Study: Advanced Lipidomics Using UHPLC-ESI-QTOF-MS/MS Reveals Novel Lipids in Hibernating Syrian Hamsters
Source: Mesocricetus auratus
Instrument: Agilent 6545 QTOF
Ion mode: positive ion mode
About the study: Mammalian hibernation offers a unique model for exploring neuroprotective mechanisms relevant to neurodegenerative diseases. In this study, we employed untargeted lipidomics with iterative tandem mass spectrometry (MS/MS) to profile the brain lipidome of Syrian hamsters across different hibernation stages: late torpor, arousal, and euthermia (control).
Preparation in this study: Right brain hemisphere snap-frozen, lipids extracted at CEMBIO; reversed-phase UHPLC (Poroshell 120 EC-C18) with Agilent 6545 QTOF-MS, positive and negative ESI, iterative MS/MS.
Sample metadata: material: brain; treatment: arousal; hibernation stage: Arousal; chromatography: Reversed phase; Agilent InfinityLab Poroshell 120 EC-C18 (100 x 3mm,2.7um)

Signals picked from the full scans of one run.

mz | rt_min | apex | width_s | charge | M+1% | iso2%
276.905 | 0.79 | 1.4e3 | 4 | - | - | -
110.035 | 0.79 | 1.2e3 | 5 | - | - | -
119.036 | 0.79 | 1.2e3 | 5 | - | - | -
208.014 | 0.79 | 1.1e3 | 4 | - | - | -
209.957 | 0.79 | 9.4e2 | 5 | - | - | -
232.190 | 0.79 | 8.8e2 | 4 | - | - | -
217.105 | 0.79 | 7.4e2 | 7 | - | - | -
485.287 | 0.79 | 6.6e2 | 10 | - | - | -
405.226 | 0.79 | 6.0e2 | 15 | - | - | -
226.180 | 0.80 | 3.0e3 | 5 | - | - | -
188.068 | 0.80 | 2.9e3 | 4 | - | - | -
202.180 | 0.80 | 2.0e3 | 4 | - | - | -
282.146 | 0.80 | 1.8e3 | 5 | - | - | -
298.993 | 0.80 | 1.5e3 | 10 | - | - | -
320.975 | 0.80 | 1.4e3 | 20 | - | - | -
247.913 | 0.80 | 1.0e3 | 5 | - | - | -
298.097 | 0.80 | 1.0e3 | 4 | - | - | -
336.949 | 0.80 | 9.5e2 | 7 | - | - | -
192.171 | 0.80 | 5.3e2 | 6 | - | - | -
182.082 | 0.82 | 1.1e3 | 9 | - | - | -
378.215 | 0.82 | 8.9e2 | 12 | - | - | -
260.196 | 0.82 | 8.1e2 | 11 | - | - | -
107.050 | 0.82 | 7.6e2 | 10 | - | - | -
160.902 | 0.84 | 1.8e3 | 15 | - | - | -
293.161 | 0.84 | 1.4e3 | 4 | - | - | -
109.077 | 0.84 | 9.5e2 | 6 | - | - | -
277.176 | 0.84 | 7.1e2 | 9 | - | - | -
161.096 | 0.84 | 6.9e2 | 8 | - | - | -
417.204 | 0.84 | 5.3e2 | 5 | - | - | -
176.875 | 0.85 | 2.2e3 | 8 | - | - | -
109.029 | 0.85 | 1.2e3 | 24 | - | - | -
251.185 | 0.85 | 1.2e3 | 5 | - | - | -
351.215 | 0.85 | 1.1e3 | 4 | - | - | -
441.189 | 0.85 | 8.5e2 | 13 | - | - | -
341.209 | 0.85 | 8.0e2 | 9 | - | - | -
152.071 | 0.85 | 7.1e2 | 11 | - | - | -
572.451 | 0.85 | 6.3e2 | 52 | - | - | -
335.226 | 0.85 | 6.2e2 | 13 | - | - | -
147.055 | 0.87 | 2.6e3 | 4 | - | - | -
178.108 | 0.87 | 2.2e3 | 15 | - | - | -
